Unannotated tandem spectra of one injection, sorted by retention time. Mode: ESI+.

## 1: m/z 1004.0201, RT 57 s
[993.508,6] [985.697,8] [958.006,3] [957.961,10] [945.936,4] [944.985,23] [944.115,6] [944.000,100] [941.465,4] [922.702,11] [896.588,9] [716.715,5] [645.749,7] [635.776,5] [630.678,11] [625.032,7] [599.002,8] [381.089,10]

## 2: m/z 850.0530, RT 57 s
[850.043,82] [820.398,14] [809.000,32] [808.005,100] [807.847,12] [769.005,13] [690.354,57] [686.670,25] [678.962,22] [645.013,25] [577.114,28] [563.979,22] [563.113,22] [554.872,35] [523.965,19] [431.949,34] [368.964,15] [336.997,31] [265.897,19] [250.915,43] [248.908,12] [83.011,29]

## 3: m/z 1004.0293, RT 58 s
[955.940,6] [948.291,10] [946.248,3] [946.038,5] [944.998,14] [944.000,100] [788.204,6] [742.523,3] [710.650,5] [680.699,5] [670.831,6] [278.024,10]

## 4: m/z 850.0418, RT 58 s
[850.052,13] [812.821,3] [809.031,18] [807.999,100] [678.781,9] [675.994,10] [658.906,11] [583.981,6] [543.946,10] [483.926,8] [471.965,7] [451.985,6] [432.926,8] [419.988,6] [388.752,6] [343.917,12] [331.907,10] [226.919,14]

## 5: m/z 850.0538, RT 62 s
[850.048,42] [811.219,4] [809.007,15] [808.004,100] [753.753,20] [702.604,11] [673.931,13] [605.043,12] [495.052,20] [458.761,21] [360.929,14] [269.945,12] [226.119,23] [167.943,27]

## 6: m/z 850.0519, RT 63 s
[850.060,63] [813.033,16] [811.197,5] [809.022,12] [807.998,100] [807.935,11] [807.609,8] [796.070,15] [786.672,8] [707.375,13] [698.398,4] [688.715,11] [680.955,11] [646.945,3] [561.979,11] [543.968,11] [537.003,8] [452.956,24] [236.962,3] [228.287,8] [226.113,11]

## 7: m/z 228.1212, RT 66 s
[228.118,100] [211.209,13] [187.934,15] [186.960,32] [163.939,24] [97.956,10] [89.940,20] [75.046,11]

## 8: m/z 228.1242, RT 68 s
[228.120,100] [205.039,4] [204.969,16] [186.956,54] [185.964,17] [163.941,32] [159.986,14] [128.949,16] [117.996,25]

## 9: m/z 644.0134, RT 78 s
[644.007,100] [639.487,11] [627.183,23] [579.760,25] [575.740,11] [569.670,7] [517.724,20] [493.068,6] [466.776,19] [433.164,11] [421.046,16] [410.982,22] [360.062,17] [353.998,16] [241.921,18] [164.919,22]

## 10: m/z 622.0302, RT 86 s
[622.030,100] [558.034,2] [558.007,2] [540.006,12] [527.022,2] [507.241,2] [475.992,4] [456.002,3] [393.970,7] [351.967,2] [351.009,2] [339.114,2] [333.949,4] [268.926,2] [265.951,2] [249.998,2] [248.914,2] [246.927,3] [245.954,2] [244.897,2] [223.931,2] [195.984,2]

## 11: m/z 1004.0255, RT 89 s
[1001.929,9] [946.030,10] [944.994,16] [944.267,12] [943.994,100] [930.574,12] [847.907,12] [797.982,4] [535.877,15] [492.950,8] [228.128,10] [226.169,14] [80.927,10]

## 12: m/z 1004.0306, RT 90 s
[944.992,15] [943.987,100] [943.923,11] [934.978,8] [934.081,5] [749.710,9] [645.980,6] [281.217,11]

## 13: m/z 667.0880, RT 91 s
[644.044,6] [624.066,15] [623.029,15] [622.220,3] [622.095,8] [622.033,100] [621.933,7] [593.125,5] [531.700,6] [522.831,7] [477.984,8] [476.010,6] [468.766,4] [442.960,8] [414.965,6] [393.964,4] [344.854,6] [290.922,12] [287.956,10] [284.941,6] [268.985,7] [208.961,7]

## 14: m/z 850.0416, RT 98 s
[848.027,11] [810.006,17] [809.023,36] [807.996,100] [801.591,6] [801.201,7] [721.008,12] [712.830,6] [676.956,13] [615.801,16] [583.977,9] [583.726,12] [581.974,6] [548.862,13] [544.681,15] [521.040,9] [517.012,9] [471.901,12] [414.823,12] [396.787,12] [389.945,14] [228.117,14]

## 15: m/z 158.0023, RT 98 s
[158.001,100] [116.976,52] [106.986,29]

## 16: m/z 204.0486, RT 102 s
[204.047,100] [187.019,52] [186.951,9] [186.116,19] [184.965,4] [156.103,8] [126.960,7] [95.087,10]

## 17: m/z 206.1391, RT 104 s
[195.049,49] [186.958,40] [178.000,22] [171.104,63] [166.053,100] [115.098,53] [114.975,68] [102.052,57]

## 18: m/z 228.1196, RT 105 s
[228.122,100] [211.169,14] [210.014,2] [205.959,13] [186.961,11] [181.950,13] [157.098,13] [152.951,16] [145.928,26] [130.008,21] [85.103,15]

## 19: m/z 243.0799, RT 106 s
[227.123,40] [225.027,28] [224.016,9] [220.970,25] [186.117,27] [174.969,11] [167.017,100] [162.091,21] [131.058,35] [103.074,8] [97.065,28]

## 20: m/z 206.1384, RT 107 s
[206.141,100] [189.128,9] [188.029,11] [186.957,14] [178.989,13] [170.113,3] [145.991,10] [128.949,8] [127.094,12] [105.072,11] [102.071,5] [76.074,13]

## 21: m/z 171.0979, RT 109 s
[171.097,100] [132.001,28] [110.955,4] [85.152,6]

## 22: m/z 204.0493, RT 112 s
[204.049,100] [189.957,4] [189.108,5] [188.026,15] [187.024,62] [186.965,4] [186.034,4] [185.967,5] [182.976,3] [169.094,4] [150.084,2] [131.980,5] [104.062,4]

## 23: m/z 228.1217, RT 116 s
[228.123,100] [200.969,17] [187.956,19] [186.957,11] [186.936,21] [143.960,21] [128.956,25] [114.972,16] [85.101,28]

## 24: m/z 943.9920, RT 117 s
[943.999,100] [839.640,20] [827.481,11] [798.928,13] [796.635,3] [713.882,6] [688.084,5] [630.700,14] [626.648,17] [612.846,21] [580.806,9] [423.875,11]

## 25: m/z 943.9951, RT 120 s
[943.991,100] [939.132,2] [886.216,6] [724.773,5] [718.008,7] [682.996,8] [641.877,5] [600.881,2] [600.646,4] [574.237,6] [550.896,5] [423.954,7] [369.795,9] [310.130,10] [83.015,11]

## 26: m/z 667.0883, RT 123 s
[623.613,5] [623.028,34] [622.026,100] [588.882,20] [581.868,10] [558.027,9] [539.996,10] [477.984,11] [476.007,14] [470.908,9] [452.006,17] [439.058,10] [429.845,13] [394.970,6] [371.793,11] [331.942,9] [311.936,5] [274.927,10] [270.004,13] [265.939,11] [246.981,16] [232.932,9]

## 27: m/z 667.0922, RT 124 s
[624.049,15] [623.026,28] [622.025,100] [588.934,8] [581.073,9] [579.027,10] [540.001,12] [518.904,13] [475.988,13] [456.995,9] [441.037,10] [411.989,9] [399.006,17] [393.977,38] [393.765,9] [382.923,14] [352.979,15] [350.944,19] [295.054,10] [288.943,10] [269.938,15] [207.986,14]

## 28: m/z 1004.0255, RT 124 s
[982.917,14] [946.230,4] [944.993,15] [944.087,7] [943.998,100] [846.746,11] [821.035,9] [819.578,7] [676.611,14] [459.699,14] [456.481,3] [435.198,13] [373.821,7] [325.132,14] [323.833,6]

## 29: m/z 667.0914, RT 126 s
[636.890,3] [627.932,3] [625.841,4] [623.699,3] [623.036,37] [622.026,100] [621.957,6] [587.049,3] [547.068,7] [540.002,15] [499.920,6] [478.992,7] [477.950,9] [477.006,6] [407.126,7] [332.935,7] [291.941,10] [290.928,6] [269.934,9] [246.917,10] [232.951,8]

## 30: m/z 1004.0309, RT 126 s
[969.257,13] [957.322,6] [949.024,17] [946.130,18] [945.277,4] [945.007,39] [944.000,100] [943.808,7] [897.624,15] [884.455,4] [870.767,18] [736.691,12] [723.035,12] [610.985,15] [586.263,16] [570.120,9] [564.830,19] [524.814,10] [512.914,10]

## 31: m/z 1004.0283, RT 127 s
[980.562,13] [954.737,4] [951.884,15] [947.212,16] [946.023,11] [945.981,13] [944.997,51] [944.007,100] [929.379,12] [921.739,11] [874.955,10] [792.867,8] [780.954,8] [777.896,14] [724.790,13] [555.738,26] [548.843,18] [509.946,20] [500.213,23]

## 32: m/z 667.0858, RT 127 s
[629.137,6] [624.031,13] [623.250,13] [623.024,17] [622.021,100] [578.774,9] [557.995,9] [540.017,18] [491.743,6] [490.897,8] [441.294,7] [414.951,9] [413.982,6] [347.959,7] [340.845,10] [323.010,8] [290.921,12] [289.949,11] [274.891,10] [252.930,9] [235.870,7] [232.903,8]

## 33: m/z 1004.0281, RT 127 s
[947.701,4] [944.995,15] [944.925,4] [944.228,5] [943.997,100] [943.707,4] [911.773,11] [910.570,3] [871.607,4] [861.864,5] [797.050,9] [789.584,4] [770.409,8] [770.354,5] [769.748,7] [740.888,3] [734.700,6] [710.017,13] [696.902,9] [653.217,11] [484.940,8] [226.098,8]

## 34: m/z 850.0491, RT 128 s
[850.039,45] [809.025,19] [808.009,100] [785.221,13] [757.995,10] [725.909,20] [718.896,25] [695.989,26] [675.982,29] [655.970,9] [625.883,16] [578.272,7] [543.604,8] [501.874,5] [488.795,10] [460.999,32] [376.984,15] [365.026,12] [348.943,11] [343.118,5] [328.980,17] [319.932,12]

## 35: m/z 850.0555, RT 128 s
[850.046,100] [812.235,12] [810.006,8] [809.009,4] [808.003,29] [765.028,9] [675.988,26] [656.957,17] [655.985,13] [622.883,17] [543.933,22] [533.122,5] [517.852,14] [479.762,9] [431.948,25] [366.812,14] [303.970,20] [90.975,22]

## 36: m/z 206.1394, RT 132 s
[206.141,100] [188.879,5] [186.964,5] [172.036,9] [163.946,7] [146.924,9] [103.060,8] [77.004,13]

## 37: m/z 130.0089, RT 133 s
[130.008,100] [111.084,28] [110.018,29] [95.070,14]

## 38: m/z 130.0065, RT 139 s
[130.010,100] [113.055,18] [83.083,26]

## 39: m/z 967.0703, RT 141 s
[924.029,4] [923.012,24] [922.008,100] [790.983,2] [789.984,11] [678.993,3] [677.975,6] [674.075,2] [565.980,3] [565.951,3] [341.954,2] [250.907,2] [247.929,2] [229.923,2]

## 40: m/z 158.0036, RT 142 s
[158.001,100] [141.052,4] [116.977,52] [106.993,55]

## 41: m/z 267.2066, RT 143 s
[267.206,100] [242.909,27] [186.974,7] [184.831,18] [166.944,31]

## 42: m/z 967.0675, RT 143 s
[924.019,3] [923.008,20] [922.011,100] [791.004,3] [789.994,13] [677.979,3] [565.954,2] [460.983,2] [228.904,2]

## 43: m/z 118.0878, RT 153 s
[118.087,100] [117.070,31]

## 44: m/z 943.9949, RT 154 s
[943.987,100] [931.726,21] [908.413,9] [898.728,9] [884.779,22] [873.049,11] [872.924,12] [863.950,13] [846.566,11] [829.828,6] [777.778,12] [756.967,5] [749.019,10] [712.842,9] [702.641,19] [664.134,8] [598.801,14] [528.003,9] [488.064,4] [298.077,16] [226.108,19] [140.068,16]

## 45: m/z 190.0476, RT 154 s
[190.049,56] [174.046,18] [172.974,22] [172.040,100] [171.125,4] [167.979,26] [152.091,28] [150.012,27] [144.046,22] [129.091,26]

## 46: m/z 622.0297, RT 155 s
[622.028,100] [540.007,11] [477.985,7] [460.057,3] [413.975,4] [393.299,3] [373.953,3] [341.159,3] [333.929,3] [323.217,3] [315.976,3] [313.196,3] [311.938,3] [310.940,2] [289.942,5] [270.989,3] [265.955,3] [229.923,5] [228.909,3] [207.952,2] [205.082,3] [126.058,3]

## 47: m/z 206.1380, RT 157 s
[206.141,100] [204.127,13] [188.129,21] [167.039,19] [87.044,12]

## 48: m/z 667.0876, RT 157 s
[635.998,6] [623.019,8] [622.027,100] [601.767,7] [572.062,7] [558.050,9] [558.015,8] [540.016,14] [491.224,17] [475.996,8] [427.125,7] [415.971,9] [415.000,7] [413.075,7] [412.016,11] [393.968,12] [321.143,10] [312.949,9] [309.953,6] [267.943,7] [235.009,8] [225.936,7]

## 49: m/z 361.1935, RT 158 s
[348.930,3] [343.174,10] [331.173,9] [329.155,11] [300.141,11] [285.141,26] [267.135,19] [267.108,19] [258.862,16] [223.107,22] [207.097,12] [197.017,14] [194.918,14] [163.075,100]

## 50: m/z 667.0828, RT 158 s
[665.483,7] [647.051,5] [627.660,8] [623.992,6] [623.032,25] [622.032,100] [621.912,4] [620.354,2] [587.871,10] [583.133,10] [559.026,7] [479.070,9] [477.989,14] [413.983,9] [393.970,6] [370.948,7] [353.968,8] [293.169,12] [249.044,7]

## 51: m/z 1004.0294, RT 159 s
[945.004,46] [944.763,7] [944.443,4] [943.987,100] [908.204,14] [806.276,17] [741.759,13] [714.859,14] [683.727,17] [666.672,20] [647.841,16] [573.839,16] [430.857,9]

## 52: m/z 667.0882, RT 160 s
[624.175,8] [623.033,7] [622.620,2] [622.024,100] [621.938,11] [558.014,15] [540.519,12] [540.003,18] [499.991,9] [495.115,10] [481.040,6] [475.984,6] [475.218,8] [398.010,8] [385.935,6] [352.985,8] [277.016,8] [274.939,10] [238.973,9] [232.926,3] [190.026,7]

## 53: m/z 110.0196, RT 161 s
[110.019,49] [104.108,17] [99.014,100] [87.000,28] [82.992,11] [78.000,52]

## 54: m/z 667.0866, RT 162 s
[623.023,26] [622.028,100] [621.947,10] [606.098,12] [572.746,9] [571.704,8] [558.013,13] [540.004,18] [496.823,9] [493.988,7] [461.986,12] [434.784,10] [420.499,12] [392.483,17] [383.167,8] [348.948,7] [331.949,9] [267.985,7] [217.034,12] [206.972,9] [203.115,9] [80.947,10]

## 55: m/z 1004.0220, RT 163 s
[947.724,4] [944.991,32] [943.996,100] [928.323,6] [921.993,7] [905.077,4] [897.701,8] [846.791,12] [771.005,5] [760.805,7] [742.337,14] [690.791,13] [552.965,10] [509.752,14] [493.200,12] [476.013,8] [450.015,8] [364.943,8] [353.992,13] [230.090,10] [194.116,14] [84.910,12]

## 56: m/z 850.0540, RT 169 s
[810.025,8] [809.015,16] [807.994,100] [807.911,12] [792.641,10] [743.940,8] [739.692,10] [708.643,8] [675.996,11] [661.031,12] [623.987,9] [622.025,15] [615.403,12] [609.070,12] [602.027,12] [588.786,10] [538.618,14] [527.998,13] [440.007,9] [398.820,14] [286.015,17] [228.133,13]

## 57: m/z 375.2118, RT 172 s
[362.194,10] [361.195,27] [361.167,10] [344.174,12] [343.180,57] [314.154,22] [311.155,17] [285.145,12] [283.148,38] [281.145,10] [271.163,12] [268.131,18] [267.135,100] [239.125,20] [233.904,11] [224.105,9] [177.169,13] [177.090,10] [165.085,18] [164.075,10] [160.988,10] [98.919,11]

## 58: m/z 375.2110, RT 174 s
[361.193,38] [344.185,12] [343.185,100] [315.169,14] [314.155,29] [313.167,14] [311.149,20] [285.143,33] [283.149,52] [282.128,18] [268.133,20] [267.133,94] [239.134,21] [238.110,18] [208.092,19] [207.100,38] [206.078,18] [195.099,33] [177.084,45] [165.086,30] [164.076,29] [163.073,72]

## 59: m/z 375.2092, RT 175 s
[361.191,32] [344.181,18] [343.184,91] [314.154,16] [313.177,8] [311.157,19] [285.142,29] [283.151,38] [282.129,11] [272.154,10] [271.150,11] [268.131,15] [267.130,100] [247.102,10] [239.129,21] [238.105,12] [207.097,47] [206.080,21] [195.102,30] [177.086,43] [165.088,33] [163.075,81]

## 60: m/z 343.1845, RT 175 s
[338.003,11] [317.273,16] [314.136,10] [299.207,14] [297.246,12] [297.065,16] [284.159,11] [279.120,16] [268.138,12] [267.130,100] [242.141,13] [240.124,21] [238.889,13] [237.123,21] [235.098,10] [195.096,22] [195.069,18] [177.087,59] [167.013,14] [166.094,23] [165.090,25] [163.070,12]

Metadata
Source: Homo sapiens
MS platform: maXis
Preparation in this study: Saliva extracted with methanol-water (4:1); reverse-phase C18 LC-MS/MS, positive electrospray ionisation, maXis QTOF; features processed with MZmine2 and GNPS.
This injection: method: C18 reverse phase, ESI positive, maXis; material: saliva; clinical group: healthy, caries free; dentition stage: Mixed; extract: methanol-water (4:1)
Project: Children Saliva
Tags: Saliva Childhood Caries Health
